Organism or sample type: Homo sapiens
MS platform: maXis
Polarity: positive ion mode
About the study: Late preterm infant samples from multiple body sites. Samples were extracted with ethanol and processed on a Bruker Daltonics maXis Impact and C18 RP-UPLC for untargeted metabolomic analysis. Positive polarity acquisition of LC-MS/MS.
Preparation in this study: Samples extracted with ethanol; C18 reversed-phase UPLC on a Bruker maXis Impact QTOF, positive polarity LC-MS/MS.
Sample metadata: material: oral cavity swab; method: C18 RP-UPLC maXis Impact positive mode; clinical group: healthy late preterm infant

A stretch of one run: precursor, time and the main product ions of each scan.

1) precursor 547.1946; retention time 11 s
Ion m/z, Height
233.078, 15
234.084, 2
337.105, 100
338.108, 18
339.113, 3

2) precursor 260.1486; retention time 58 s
Ion m/z, Height
107.088, 5
109.043, 5
118.048, 17
125.097, 10
127.053, 13
143.108, 5
144.064, 15
151.071, 7
162.083, 12
171.088, 100
173.050, 3
180.093, 52
181.055, 5
191.059, 3
199.065, 18
217.077, 42
218.081, 4
235.087, 10

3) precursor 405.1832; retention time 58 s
Ion m/z, Height
149.063, 2
181.056, 6
199.066, 39
200.071, 3
217.077, 100
218.080, 9
227.062, 6
235.088, 35
245.072, 78
246.075, 7
263.083, 40
264.086, 5
341.167, 6
359.174, 3

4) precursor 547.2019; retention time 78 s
Ion m/z, Height
233.082, 16
337.036, 2
337.109, 100
338.111, 22
339.116, 3
365.138, 4
407.057, 3

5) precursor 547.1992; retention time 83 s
Ion m/z, Height
233.082, 15
234.086, 3
337.109, 100
338.113, 25
339.111, 2
365.142, 4
407.060, 2

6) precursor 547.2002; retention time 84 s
Ion m/z, Height
233.082, 13
234.086, 3
337.109, 100
338.113, 19
339.116, 4
365.141, 3

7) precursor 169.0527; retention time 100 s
Ion m/z, Height
68.998, 8
84.962, 14
111.009, 100
112.016, 4
124.017, 4
125.024, 4
126.034, 18
141.058, 37
142.061, 4

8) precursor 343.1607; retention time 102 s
Ion m/z, Height
105.035, 100
106.040, 6
163.078, 87
164.082, 7
181.054, 8
211.079, 13
212.081, 5
215.026, 3
225.094, 3
245.098, 3
249.096, 2
285.116, 4

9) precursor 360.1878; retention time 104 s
Ion m/z, Height
105.036, 85
106.037, 8
149.060, 9
163.036, 4
163.079, 100
164.081, 6
181.053, 14

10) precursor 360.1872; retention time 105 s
Ion m/z, Height
105.035, 86
106.038, 10
163.079, 100
164.081, 12
181.054, 18
267.063, 4

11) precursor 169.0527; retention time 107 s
Ion m/z, Height
69.000, 13
81.035, 4
84.962, 5
95.052, 3
97.032, 3
109.031, 4
111.010, 100
111.047, 3
112.014, 6
124.018, 4
126.033, 32
141.058, 28

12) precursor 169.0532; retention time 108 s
Ion m/z, Height
69.000, 15
84.961, 5
95.054, 3
96.021, 2
109.031, 4
111.010, 100
112.014, 5
124.016, 4
126.033, 31
141.057, 31
142.064, 2
169.056, 3

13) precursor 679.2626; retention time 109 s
Ion m/z, Height
337.111, 44
338.116, 7
365.143, 100
366.146, 20
367.149, 3

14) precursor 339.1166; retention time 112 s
Ion m/z, Height
105.036, 40
149.064, 4
163.079, 30
212.993, 4
213.057, 6
215.025, 7
322.112, 8
337.069, 8
337.111, 100

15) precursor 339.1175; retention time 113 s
Ion m/z, Height
105.036, 37
149.064, 5
163.078, 28
197.017, 5
213.060, 5
215.028, 6
261.033, 4
307.097, 3
322.108, 4
337.112, 100
339.114, 6

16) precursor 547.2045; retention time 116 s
Ion m/z, Height
233.083, 15
337.112, 100
338.115, 23
339.120, 2

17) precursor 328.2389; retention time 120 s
Ion m/z, Height
95.048, 4
105.036, 22
149.063, 100
197.018, 4
215.029, 10

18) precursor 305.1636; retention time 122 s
Ion m/z, Height
105.036, 3
122.034, 1
137.062, 25
181.070, 1
215.028, 2
305.164, 100

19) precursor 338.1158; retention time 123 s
Ion m/z, Height
105.035, 45
197.017, 23
213.060, 21
215.025, 26
322.111, 35
338.116, 100

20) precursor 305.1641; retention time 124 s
Ion m/z, Height
94.045, 1
105.036, 2
122.039, 1
137.063, 23
138.066, 2
181.071, 2
215.023, 1
305.164, 100

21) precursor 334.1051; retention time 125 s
Ion m/z, Height
105.036, 33
106.040, 2
149.063, 100
150.066, 12
197.017, 2

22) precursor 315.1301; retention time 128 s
Ion m/z, Height
105.036, 40
149.063, 100
150.067, 10

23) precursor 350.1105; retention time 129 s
Ion m/z, Height
105.036, 18
125.063, 15
126.066, 12
127.045, 3
139.042, 12
140.045, 4
149.063, 8
153.059, 62
154.064, 55
155.068, 21
160.995, 3
171.067, 5
185.085, 100
186.089, 55
187.090, 11
197.018, 5
215.029, 14
285.082, 3

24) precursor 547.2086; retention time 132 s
Ion m/z, Height
233.084, 17
337.113, 100
338.116, 21
339.119, 3

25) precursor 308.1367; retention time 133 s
Ion m/z, Height
94.067, 5
105.036, 9
137.025, 3
141.073, 3
150.990, 4
153.059, 5
159.086, 6
169.068, 3
171.086, 4
185.087, 4
187.082, 11
197.013, 3
197.065, 12
215.075, 100
216.080, 17
217.081, 3
308.136, 58

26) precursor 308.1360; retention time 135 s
Ion m/z, Height
93.057, 2
94.068, 4
105.037, 4
106.066, 2
141.072, 2
149.064, 3
153.060, 5
159.083, 4
169.070, 3
173.062, 4
185.085, 3
187.082, 7
197.065, 19
198.071, 3
215.026, 3
215.076, 100
216.079, 13
308.137, 57

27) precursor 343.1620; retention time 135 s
Ion m/z, Height
105.037, 78
106.039, 4
110.040, 4
125.063, 25
139.042, 5
149.065, 2
153.058, 79
154.066, 35
163.080, 81
164.082, 5
169.052, 3
170.063, 9
181.050, 2
184.078, 2
185.086, 100
211.080, 4

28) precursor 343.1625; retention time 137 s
Ion m/z, Height
95.052, 3
105.036, 89
106.040, 7
125.063, 16
139.043, 5
149.062, 3
153.059, 53
154.066, 29
163.079, 100
164.083, 6
169.054, 3
170.061, 5
181.056, 7
184.076, 2
185.085, 72
211.081, 9

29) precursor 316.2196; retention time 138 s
Ion m/z, Height
102.094, 17
105.036, 42
106.041, 4
123.120, 5
149.064, 100
150.067, 12
316.221, 3

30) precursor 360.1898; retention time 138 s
Ion m/z, Height
87.047, 3
105.036, 74
106.039, 3
153.061, 6
163.079, 100
164.082, 9
181.053, 49
185.083, 3
215.027, 5

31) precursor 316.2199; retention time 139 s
Ion m/z, Height
81.074, 3
102.094, 23
105.036, 38
106.040, 3
115.042, 3
123.119, 7
128.110, 3
149.064, 100
150.067, 10
259.120, 2
316.219, 3

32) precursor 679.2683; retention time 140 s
Ion m/z, Height
337.113, 51
338.118, 8
365.145, 100
366.149, 22

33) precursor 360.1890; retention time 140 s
Ion m/z, Height
105.037, 100
106.041, 10
137.064, 4
149.065, 7
153.059, 8
163.080, 90
164.081, 7
181.054, 63
182.055, 6

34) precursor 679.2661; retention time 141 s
Ion m/z, Height
337.114, 51
338.115, 10
365.145, 100
366.149, 23
367.150, 2

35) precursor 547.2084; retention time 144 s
Ion m/z, Height
233.085, 20
337.114, 100
338.117, 19
339.119, 2

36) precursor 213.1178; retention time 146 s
Ion m/z, Height
77.040, 8
91.057, 7
95.052, 15
103.057, 8
105.037, 100
105.073, 6
106.040, 11
107.052, 16
123.047, 12
135.083, 10
137.064, 6
139.043, 6
147.045, 4
149.063, 36
150.069, 7
152.050, 5
154.065, 5
167.075, 55

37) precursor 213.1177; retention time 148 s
Ion m/z, Height
77.042, 7
79.058, 7
95.053, 15
103.058, 12
105.037, 100
105.073, 6
106.043, 13
107.052, 22
120.060, 6
123.048, 20
124.057, 6
134.040, 5
135.085, 8
149.064, 44
151.045, 5
152.049, 5
163.080, 6
167.075, 75

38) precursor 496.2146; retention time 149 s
Ion m/z, Height
115.042, 4
125.064, 5
133.053, 6
153.058, 17
154.067, 7
170.063, 6
185.086, 100
186.090, 11
194.062, 2
197.086, 7
209.087, 12
215.028, 4
227.097, 7
251.135, 5
259.061, 4
263.098, 4
337.117, 5
403.101, 3

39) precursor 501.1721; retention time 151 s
Ion m/z, Height
110.979, 1
153.059, 3
159.006, 1
170.063, 1
177.012, 1
185.086, 12
186.092, 1
206.062, 1
219.021, 1
237.033, 1
268.082, 2
285.072, 2
313.070, 1
317.094, 2
403.102, 1
471.129, 2
498.164, 1
501.171, 100

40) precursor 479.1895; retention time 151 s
Ion m/z, Height
115.043, 18
153.058, 22
167.075, 50
170.062, 18
178.066, 27
181.092, 13
185.086, 98
186.088, 13
194.063, 69
195.068, 24
197.085, 62
209.086, 100
221.088, 19
227.098, 68
251.097, 38
251.132, 53
263.100, 39
281.111, 35

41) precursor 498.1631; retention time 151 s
Ion m/z, Height
115.043, 4
133.055, 4
153.059, 20
154.067, 5
167.076, 5
170.060, 5
185.086, 100
186.090, 10
194.063, 4
197.085, 7
209.086, 12
227.096, 8
251.133, 4
259.075, 5
268.076, 5
281.109, 4
337.115, 3
403.103, 5

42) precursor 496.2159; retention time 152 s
Ion m/z, Height
87.046, 5
115.044, 6
133.054, 5
153.060, 27
154.068, 10
167.074, 6
170.064, 5
185.086, 100
186.090, 10
194.062, 5
197.088, 8
209.085, 17
251.135, 5
263.101, 6
267.061, 5
268.079, 10
337.114, 7
403.104, 5

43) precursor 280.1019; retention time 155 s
Ion m/z, Height
92.052, 33
93.058, 4
95.064, 4
108.048, 58
109.051, 4
110.063, 4
122.075, 9
123.082, 4
124.091, 100
125.077, 4
125.093, 8
156.016, 48
157.019, 5
186.039, 13
204.050, 66
205.052, 6
213.120, 19
214.123, 3

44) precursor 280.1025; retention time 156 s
Ion m/z, Height
92.053, 37
93.058, 4
95.064, 5
108.048, 59
109.051, 4
110.063, 6
122.075, 8
123.083, 4
124.091, 100
125.076, 5
125.093, 8
156.017, 46
157.019, 4
186.039, 12
204.050, 60
205.053, 6
213.120, 20
214.123, 3

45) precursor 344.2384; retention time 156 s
Ion m/z, Height
89.063, 47
95.052, 2
105.037, 99
106.041, 9
123.048, 6
133.090, 43
134.093, 2
149.063, 4
163.080, 100
164.083, 9
177.117, 12
211.080, 3
215.028, 2
239.161, 2
327.209, 6

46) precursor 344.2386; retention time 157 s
Ion m/z, Height
87.047, 3
89.063, 53
90.067, 5
95.055, 3
105.037, 100
106.040, 9
123.050, 4
133.091, 30
163.081, 90
164.084, 10
177.120, 7
211.084, 22
212.086, 3
241.085, 3
247.089, 4
279.097, 3
283.185, 3
327.210, 3

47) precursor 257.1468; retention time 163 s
Ion m/z, Height
79.058, 3
98.981, 3
103.058, 4
105.036, 6
105.074, 27
107.054, 3
122.040, 5
123.047, 3
133.069, 29
137.064, 100
163.084, 5
165.098, 10
202.114, 5

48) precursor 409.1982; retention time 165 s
Ion m/z, Height
105.038, 3
109.032, 4
124.044, 6
197.018, 3
207.145, 4
249.103, 2
251.055, 2
268.090, 3
305.115, 3
341.132, 3
391.206, 41
392.211, 6
409.200, 100

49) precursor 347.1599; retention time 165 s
Ion m/z, Height
155.090, 4
183.086, 9
211.082, 100
212.086, 15
223.084, 4
225.098, 19
229.108, 4
231.087, 4
233.103, 6
235.083, 4
237.097, 5
247.121, 4
249.098, 4
250.105, 4
251.115, 15
253.093, 13
257.105, 10
275.116, 10

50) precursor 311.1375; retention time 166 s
Ion m/z, Height
95.055, 4
105.037, 51
149.065, 100
155.092, 3
179.091, 3
183.085, 9
208.093, 3
211.082, 69
212.083, 9
219.085, 3
225.097, 10
233.103, 4
237.098, 5
247.086, 3
251.114, 5
253.094, 4
257.103, 5
275.116, 6

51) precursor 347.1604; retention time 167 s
Ion m/z, Height
105.037, 5
155.090, 5
183.086, 13
207.087, 4
211.082, 100
212.086, 16
223.083, 5
225.098, 18
233.103, 11
235.082, 5
237.099, 5
247.122, 5
249.102, 5
250.106, 5
251.115, 17
253.094, 9
257.103, 11
275.114, 11

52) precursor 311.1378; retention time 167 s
Ion m/z, Height
95.054, 2
105.037, 36
149.065, 100
169.001, 2
181.063, 3
183.088, 6
184.091, 3
197.015, 3
211.082, 19
212.084, 2
223.085, 2
225.087, 2
233.101, 2
235.081, 2
237.100, 2
257.101, 2

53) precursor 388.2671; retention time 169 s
Ion m/z, Height
89.063, 100
90.066, 4
105.037, 12
107.076, 5
125.093, 4
133.090, 94
134.094, 7
149.064, 5
163.085, 4
177.118, 36
215.031, 4
227.070, 4
237.106, 4
253.094, 4
283.185, 5
285.083, 4
327.212, 4
371.240, 20

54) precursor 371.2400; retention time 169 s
Ion m/z, Height
84.963, 27
87.049, 9
89.063, 100
102.974, 7
105.035, 9
133.090, 64
149.065, 15
169.022, 9
177.117, 12
187.033, 28
205.046, 31
209.052, 10
215.027, 7
217.082, 6
227.067, 29
228.068, 7
245.078, 30
285.075, 7

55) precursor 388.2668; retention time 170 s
Ion m/z, Height
87.048, 3
89.063, 100
105.035, 5
107.074, 3
133.091, 78
134.091, 4
137.095, 3
149.063, 3
177.118, 25
215.034, 3
216.030, 3
219.100, 3
233.085, 4
239.162, 3
243.101, 3
265.102, 4
371.236, 9
372.241, 3

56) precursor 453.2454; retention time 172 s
Ion m/z, Height
105.037, 6
149.063, 4
197.018, 3
215.033, 5
265.020, 2
267.166, 3
285.073, 2
435.234, 61
436.237, 10
437.239, 4
451.229, 4
453.245, 100

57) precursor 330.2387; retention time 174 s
Ion m/z, Height
81.073, 3
84.083, 5
105.037, 32
107.054, 4
115.043, 6
116.111, 42
117.115, 2
123.121, 13
142.128, 4
149.065, 100
150.069, 5
173.066, 2
330.238, 5

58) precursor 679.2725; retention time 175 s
Ion m/z, Height
337.115, 49
338.120, 10
365.148, 100
366.151, 22
367.155, 5

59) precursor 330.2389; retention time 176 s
Ion m/z, Height
84.085, 2
105.038, 24
116.111, 11
123.121, 3
149.065, 100
150.068, 8
211.084, 5

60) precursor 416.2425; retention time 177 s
Ion m/z, Height
81.073, 4
84.085, 5
99.047, 6
102.096, 8
105.037, 3
115.043, 9
123.121, 23
145.056, 5
149.065, 3
159.071, 37
160.075, 3
176.098, 5
202.115, 14
216.131, 100
217.135, 12
233.087, 7
242.146, 7
416.240, 14

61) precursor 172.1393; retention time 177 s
Ion m/z, Height
110.017, 5
112.020, 10
115.010, 8
119.024, 5
124.015, 41
127.043, 14
133.020, 100
142.024, 7

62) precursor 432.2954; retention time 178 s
Ion m/z, Height
87.047, 9
89.064, 82
90.066, 5
105.037, 6
127.046, 3
131.075, 3
133.090, 100
134.095, 6
149.066, 5
151.044, 3
177.119, 31
221.145, 5
231.064, 5
233.088, 3
249.072, 4
327.212, 4
371.238, 4
415.272, 16

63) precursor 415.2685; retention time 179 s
Ion m/z, Height
84.083, 4
89.063, 60
99.048, 6
102.095, 9
115.044, 7
123.121, 26
133.091, 52
145.055, 33
149.066, 6
159.071, 10
162.082, 12
177.118, 13
202.115, 100
203.117, 7
216.130, 30
217.133, 4
228.132, 7
231.062, 5

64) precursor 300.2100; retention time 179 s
Ion m/z, Height
81.073, 22
84.084, 17
95.089, 6
99.049, 17
102.095, 99
105.039, 8
115.043, 10
123.122, 51
128.112, 10
145.055, 40
159.072, 26
193.145, 19
202.115, 100
203.118, 9
215.030, 7
216.131, 48
231.062, 18
249.073, 14

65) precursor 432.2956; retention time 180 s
Ion m/z, Height
87.048, 7
89.063, 91
90.067, 5
105.037, 10
107.074, 6
123.048, 5
133.091, 100
134.094, 8
149.062, 7
151.044, 7
177.117, 27
203.073, 8
213.050, 6
225.116, 7
231.064, 11
249.073, 18
265.149, 5
415.271, 12

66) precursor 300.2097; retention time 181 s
Ion m/z, Height
81.074, 13
84.084, 13
95.089, 11
99.047, 13
102.095, 90
105.038, 11
115.043, 11
123.121, 53
145.055, 47
159.071, 19
197.016, 11
202.114, 100
203.072, 8
203.119, 11
213.050, 12
216.130, 25
231.062, 23
249.069, 11

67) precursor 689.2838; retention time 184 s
Ion m/z, Height
211.083, 100
212.087, 16
223.083, 4
225.099, 37
226.103, 6
249.100, 6
253.096, 9
263.116, 18
264.121, 3
267.111, 6
273.101, 9
281.128, 7
291.113, 46
292.116, 9
309.124, 89
310.127, 19
327.134, 12
345.146, 7

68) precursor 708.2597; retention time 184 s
Ion m/z, Height
211.083, 10
225.099, 3
291.110, 5
309.123, 13
327.101, 9
334.110, 8
336.107, 5
345.145, 5
364.120, 15
365.149, 20
366.153, 4
367.128, 100
368.132, 14
373.127, 8
385.139, 4
536.190, 41
536.691, 27
537.193, 9

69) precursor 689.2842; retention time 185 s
Ion m/z, Height
211.083, 100
212.087, 15
223.084, 4
225.099, 39
226.103, 6
249.100, 6
253.096, 8
263.116, 18
264.120, 4
267.112, 6
273.101, 10
281.128, 7
291.112, 43
292.116, 9
309.124, 81
310.127, 16
327.135, 11
345.146, 5

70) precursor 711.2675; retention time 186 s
Ion m/z, Height
327.101, 9
334.109, 7
336.108, 6
355.114, 2
364.121, 15
365.150, 15
366.152, 5
367.129, 100
368.133, 19
369.136, 3
373.127, 8
385.138, 4
536.190, 35
536.691, 20
537.193, 7

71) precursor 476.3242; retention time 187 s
Ion m/z, Height
87.048, 5
89.064, 85
90.068, 5
107.074, 3
131.076, 3
133.091, 100
134.095, 8
177.119, 33
178.123, 5
216.131, 6
221.145, 6
233.087, 3
239.157, 3
265.152, 6
267.166, 7
327.215, 3
459.297, 18
460.300, 3

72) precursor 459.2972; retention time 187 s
Ion m/z, Height
89.063, 95
90.068, 8
105.035, 7
131.074, 4
133.092, 100
149.067, 7
173.043, 5
177.120, 15
182.047, 4
211.084, 5
233.086, 6
241.092, 4
250.118, 4
251.134, 10
253.139, 4
267.070, 5
295.138, 4
327.070, 10

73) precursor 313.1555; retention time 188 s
Ion m/z, Height
91.058, 5
103.059, 2
105.038, 36
107.053, 7
119.054, 6
120.062, 3
131.054, 3
132.062, 2
135.049, 12
149.066, 100
150.069, 4
169.109, 2
197.105, 2
211.083, 6
213.097, 2
225.100, 81
226.103, 13
251.116, 10

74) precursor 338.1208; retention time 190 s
Ion m/z, Height
105.037, 36
106.042, 16
197.020, 21
215.024, 12
217.057, 12
232.081, 31
234.098, 12
338.120, 100
